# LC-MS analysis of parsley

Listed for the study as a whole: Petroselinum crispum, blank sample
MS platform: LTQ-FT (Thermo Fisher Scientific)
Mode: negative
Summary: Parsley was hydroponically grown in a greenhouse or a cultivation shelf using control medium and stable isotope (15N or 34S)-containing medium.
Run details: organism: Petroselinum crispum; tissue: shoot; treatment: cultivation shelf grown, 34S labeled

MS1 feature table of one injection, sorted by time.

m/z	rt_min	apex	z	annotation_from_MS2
593.1505	46.57	4.2e6	1	C27H29O15-
1187.3117	46.57	2.6e6	1
727.1726	46.57	2.2e5	1
656.1465	46.57	1.8e5	1
639.1553	46.61	3.9e6	1
1233.3114	46.61	3.3e6	1
465.1979	46.75	4.3e5	1
595.1666	46.75	3.1e5	1
1085.3748	46.75	1.4e5	1
417.2132	46.75	1.4e5	1
491.2135	46.78	1.9e5	1
489.1978	46.84	2.2e5	1
533.0939	46.84	1.4e5	1
1243.3020	46.91	5.4e5	1
649.1397	47.00	4.5e6	1
605.1511	47.00	8.9e5	1
1299.2922	47.00	3.1e5	1
591.2658	47.04	1.9e5	1
609.1461	47.17	2.4e5	-
563.1407	47.21	1.6e5	1
417.1766	47.30	1.6e5	1
431.0981	47.36	9.9e5	1
863.2041	47.39	2.7e5	1
491.2134	47.39	2.3e5	1
899.3200	47.46	4.0e5	1
735.2138	47.46	1.8e5	1
677.2824	47.49	4.8e5	1
913.4300	47.49	1.4e5	1
1081.2484	47.49	1.3e5	1
1145.5058	47.56	3.5e5	1
935.4324	47.60	5.4e6	1
467.2130	47.60	5.3e6	1
1117.3616	47.64	3.9e6	1
651.1555	47.64	2.7e6	1
605.1509	47.68	3.1e6	1	C28H29O15-
1208.3277	47.68	2.6e5	2
719.1826	47.68	2.5e5	1
883.2523	47.68	2.3e5	2
976.2217	47.73	2.3e5	-
975.7204	47.76	6.0e5	1
1299.2326	47.90	5.5e5	1
517.7210	47.90	1.5e5	-
562.0761	47.90	1.3e5	-
614.7436	47.90	1.3e5	-
1299.2886	47.93	1.1e7	1
1299.7925	47.93	8.4e5	-
964.8360	47.93	1.5e5	-
519.2146	47.93	1.4e5	1
843.1052	47.93	1.4e5	-
962.2565	47.93	1.4e5	-
562.9552	47.93	1.3e5	-
1300.7960	48.07	3.4e5	-
974.2147	48.18	2.8e6	2
649.1394	48.22	1.5e7	1
491.2133	48.22	1.3e5	1
1141.3648	48.22	1.3e5	1
999.2990	48.25	1.3e5	1
1065.3109	48.29	2.4e5	1
989.2217	48.36	7.1e5	2
1314.2963	48.36	2.7e5	2
1329.3012	48.40	3.3e6	1
1329.8041	48.40	4.4e5	1
1344.3095	48.43	2.3e5	2
1276.3764	48.43	1.5e5	1
1359.3103	48.46	4.1e6	1
1004.2274	48.46	5.5e5	2
596.2142	48.46	3.3e5	1
635.1615	48.53	1.7e6	1
681.1568	48.53	4.4e5	-
1359.2452	48.53	2.0e5	1
1135.3537	48.53	1.8e5	1
1141.2709	48.56	2.8e5	1
1077.2758	48.59	2.3e5	1
883.3251	48.59	1.4e5	1
681.1661	48.67	6.8e5	1
1109.2901	48.74	7.8e5	-
1020.2360	48.74	1.6e5	-
855.2558	48.80	3.7e6	1
383.1346	48.80	1.1e6	1
427.1246	48.80	2.1e5	-
1107.2820	48.83	4.5e6	1
1019.2323	48.87	2.5e5	2
1110.2946	48.87	2.1e5	-
679.1501	48.90	1.2e7	1
1105.4158	48.99	7.5e5	1
1357.4418	49.02	3.7e5	1
677.2809	49.06	5.8e6	1
640.2036	49.16	1.5e5	1
491.2134	49.19	2.5e5	1
1415.3025	49.22	3.4e5	1
735.1399	49.37	7.6e6	1
647.1613	49.37	7.5e5	1
675.2670	49.37	1.8e5	1
605.1515	49.49	2.6e5	1
649.1402	49.55	1.0e6	1
663.1928	49.55	2.0e5	1
709.1984	49.55	1.9e5	1
821.2142	49.61	4.0e5	1
493.2287	49.64	1.0e6	1
447.2237	49.64	1.7e5	1
467.2134	49.67	2.5e5	1
691.1510	49.83	1.8e5	1
613.2500	49.89	3.2e5	1
269.0455	49.92	1.3e5	-
1197.2605	50.03	1.5e5	1
563.1043	50.06	4.6e5	1
1253.2519	50.06	1.8e5	1
1035.2022	50.09	6.9e6	1
473.1088	50.09	1.1e6	1
269.0456	50.09	4.2e5	1
776.1513	50.09	3.3e5	2
1167.2497	50.09	2.4e5	1
517.0985	50.13	1.5e6	-
1129.3642	50.16	2.0e5	1
1283.2613	50.16	1.5e5	1
611.2553	50.20	9.2e5	1
765.1517	50.20	6.9e5	1
1071.3197	50.20	3.6e5	1
965.3324	50.22	1.8e5	1
553.2135	50.28	1.3e6	1
509.2240	50.31	2.4e5	1
469.2290	50.50	2.1e5	1
493.2285	50.53	1.5e6	1
1011.3359	50.53	2.0e5	1
987.4667	50.53	1.6e5	1
1041.3475	50.57	1.4e5	1
635.2552	50.64	6.1e5	1
1065.2173	50.64	4.4e5	1
677.1718	50.64	2.6e5	1
735.1771	50.67	3.6e5	1
299.0561	50.74	2.3e5	1
613.2501	50.85	3.0e5	1
481.2292	50.85	1.8e5	1
675.2659	50.89	1.4e6	1
1223.3850	50.96	3.5e5	1
591.1930	50.96	2.9e5	1
1139.3105	51.00	1.7e5	1
1095.2242	51.04	4.1e6	1
547.1086	51.04	3.0e6	1
503.1195	51.04	7.0e5	1
1197.2593	51.08	2.6e5	1
469.2289	51.23	3.2e5	1
995.3406	51.39	1.6e5	1
483.2448	51.46	1.6e5	1
493.2284	51.59	2.3e6	1
447.2235	51.59	4.0e5	1
917.4601	51.65	1.8e5	1
971.3411	51.72	4.2e5	1
469.2284	51.75	1.1e7	1
423.2231	51.75	3.5e6	1
893.4599	51.75	6.7e5	1
1173.4254	51.75	6.4e5	1
1073.3735	51.75	3.3e5	1
486.2193	51.75	3.0e5	1
1115.3839	51.75	2.6e5	1
605.1515	51.75	1.9e5	1
651.1563	51.75	1.8e5	1
749.1931	51.79	5.7e5	1
1003.4611	51.90	3.6e5	1
821.3811	51.90	1.4e5	1
579.2290	51.95	1.3e6	1
535.2395	51.95	2.5e5	1
493.2287	52.00	8.6e5	1
447.2236	52.00	1.8e5	1
719.2181	52.03	9.1e5	1
693.1658	52.13	9.3e5	1
649.1769	52.13	1.3e5	1
825.1874	52.38	3.4e5	1
533.1763	52.57	2.4e5	1
795.1768	52.64	5.9e5	1
847.2301	52.71	1.4e5	1
639.2500	52.75	2.1e5	1
493.2288	52.83	2.8e5	1
1019.3038	53.16	2.8e5	1
633.1454	53.31	4.3e5	1
469.2289	53.34	2.1e5	1
573.2551	53.37	2.3e5	1
573.1247	53.61	3.2e5	1
483.2447	53.80	1.7e5	1
653.1502	53.86	3.9e5	1
805.2177	53.93	2.6e6	1
761.2297	53.97	1.7e5	1
541.2502	54.00	1.3e5	1
507.1871	54.30	2.2e5	1
471.1293	54.43	5.1e5	1
623.1392	54.47	1.6e6	1
659.2714	54.64	3.1e5	1
835.2300	54.64	2.0e5	1
483.2443	54.75	6.3e5	1
437.2391	54.75	1.7e5	1
555.2654	54.96	7.0e5	1
699.2505	55.05	1.5e5	1
577.2869	55.16	1.3e5	1
615.1713	55.20	1.2e6	1
1173.3110	55.20	3.4e5	1
949.3364	55.24	1.8e5	1
557.1293	55.31	1.2e7	1
1115.2676	55.31	2.3e6	1
513.1404	55.34	6.5e5	1
995.3786	55.39	3.2e5	1
1029.2694	55.43	5.1e5	1
471.1296	55.46	5.3e5	1
483.2449	55.46	3.2e5	1
555.2656	55.64	3.0e5	1
1015.3473	55.88	2.2e5	1
615.1711	55.99	2.4e7	1
1231.3483	56.03	1.1e7	1
1087.3128	56.03	8.0e5	1
471.1302	56.07	6.7e5	1
1173.3073	56.13	1.5e7	1
1029.2714	56.13	1.1e6	1
559.1368	56.26	1.4e6	1
223.0606	56.26	1.4e5	-
610.5694	56.26	1.3e5	-
469.1510	56.29	1.4e5	1
517.7196	56.33	1.9e5	-
614.1660	56.33	1.3e5	-
1115.2658	56.38	8.2e7	1
843.1053	56.38	2.3e5	-
519.2150	56.38	1.9e5	1
614.7455	56.38	1.8e5	-
967.4338	56.38	1.8e5	-
223.0606	56.38	1.8e5	-
516.9751	56.38	1.7e5	-
562.0761	56.38	1.7e5	-
1120.6244	56.38	1.6e5	-
1116.1791	56.38	1.6e5	1
677.0289	56.38	1.6e5	-
959.6863	56.38	1.5e5	-
747.0935	56.38	1.4e5	-
561.1988	56.38	1.4e5	-
1127.6541	56.38	1.3e5	-
1115.7735	56.42	7.2e5	1
1115.3228	56.42	2.9e5	1
612.6504	56.42	1.8e5	-
1115.1363	56.42	1.5e5	1
1124.1286	56.42	1.5e5	-
1115.1977	56.46	1.3e6	1
557.1187	56.46	3.3e5	-
964.8374	56.46	2.1e5	-
562.9563	56.46	2.0e5	-
962.2550	56.46	1.8e5	-
557.1119	56.46	1.4e5	-
1115.2225	56.49	3.0e6	1
1394.3455	56.53	7.5e5	2
748.6490	56.53	1.5e5	-
557.1300	56.56	4.3e7	-
513.1408	56.56	2.6e6	1
750.2115	56.56	1.8e5	-
836.2020	56.59	5.7e5	2
1187.3995	56.79	2.2e5	1
1029.2694	56.86	3.3e5	1
471.1293	56.97	9.8e5	1
831.2349	57.03	4.6e5	1
1189.2692	57.16	2.1e5	1
615.1715	57.72	1.6e5	1
471.1290	57.95	3.2e6	1
943.2659	57.95	8.0e5	1
577.2289	58.15	2.4e5	1
733.1968	58.22	7.8e5	1
689.2080	58.22	2.0e5	1
661.2865	58.28	8.9e5	1
663.2286	58.63	1.5e5	1
615.1710	58.66	5.1e5	1
643.2766	59.18	3.1e5	1
557.1291	59.30	1.8e6	1
513.1398	59.30	4.0e5	1
1115.2674	59.78	2.3e5	1
643.2760	60.22	4.7e6	1
1287.5646	60.22	2.9e5	1
855.3850	61.41	3.1e5	1
329.2331	61.89	1.6e5	1
693.3324	65.07	1.3e6	1
641.2609	65.36	2.1e5	1
695.3481	68.76	1.3e5	1
721.3636	71.60	3.3e6	1
675.3593	71.60	3.0e5	1
548.2714	72.75	1.3e5	1
531.2802	72.78	4.3e6	1
485.2757	72.78	1.9e5	1
1017.5657	72.78	1.4e5	1
737.3535	72.89	2.4e5	1
721.3645	72.95	2.9e5	1
252.0747	72.99	2.3e5	-
251.0711	73.11	2.4e6	1
503.1496	73.14	7.1e5	1
531.2806	73.90	1.6e5	1
474.2622	75.01	1.5e5	1
727.2375	75.46	9.7e5	1
723.3790	75.84	9.4e5	1
505.2803	76.92	1.7e5	1
533.2960	77.39	5.2e5	1
562.3143	78.21	2.2e5	1
476.2775	78.53	7.6e5	1
699.3794	78.98	2.3e6	1
653.3749	78.98	2.2e5	1
476.2775	79.89	1.1e6	1
559.3116	80.51	9.2e5	1
699.3790	80.85	3.3e5	1
431.2432	82.46	1.5e6	1
863.4942	82.46	1.5e5	1
564.3297	82.86	9.5e5	1
431.2434	83.30	3.0e5	1
741.4054	84.09	1.5e5	1
452.2776	84.22	8.5e5	1
905.5635	84.22	1.3e5	1
564.3297	84.71	1.7e6	1
1083.6642	84.71	1.4e5	1
561.3274	85.60	2.1e5	1
541.3336	93.30	1.5e5	-
540.3299	93.43	6.5e5	-
513.3064	93.89	3.7e5	1
679.4053	94.45	5.6e5	1
725.4107	94.53	5.8e5	1
737.4104	95.19	2.5e5	1
585.3064	95.41	1.4e5	1
919.5191	98.81	7.7e5	1
515.3224	98.93	1.5e5	1
804.5056	100.28	1.9e5	1
1088.7971	100.28	1.3e5	1
753.4429	100.32	1.6e5	1
544.9661	100.64	2.8e5	1
807.4889	101.20	6.1e5	1
1115.6018	101.70	1.4e5	1
725.4634	101.73	1.6e5	1
804.5057	101.86	1.9e5	1
807.4892	101.90	3.3e5	1
491.3224	101.93	2.7e5	1
481.2938	101.93	1.7e5	1
563.3225	102.09	2.0e5	1
847.4997	102.17	3.1e5	1
605.2404	102.40	2.0e5	1
453.2709	102.56	1.6e5	1
804.5051	102.64	3.3e5	1
1088.7969	102.64	2.2e5	1
804.5054	102.97	4.2e5	1
1088.7965	102.97	3.2e5	1
804.5053	103.18	4.4e5	1
1088.7968	103.18	3.4e5	1
807.4900	103.43	1.8e5	1
804.5056	103.55	2.7e5	1
1088.7976	103.55	1.7e5	1
945.6252	103.87	1.4e5	2
804.5059	103.97	2.6e5	1
1088.7972	103.97	1.7e5	1
804.5063	104.14	3.3e5	1
1088.7960	104.14	3.1e5	1
953.5468	104.35	2.8e6	1
970.5384	104.35	1.3e5	1
804.5065	104.39	4.1e5	1
1088.7967	104.39	3.5e5	1
943.5189	104.39	3.3e5	1
763.4630	104.94	4.5e5	1
804.5050	104.94	3.9e5	1
1088.7971	104.94	1.9e5	1
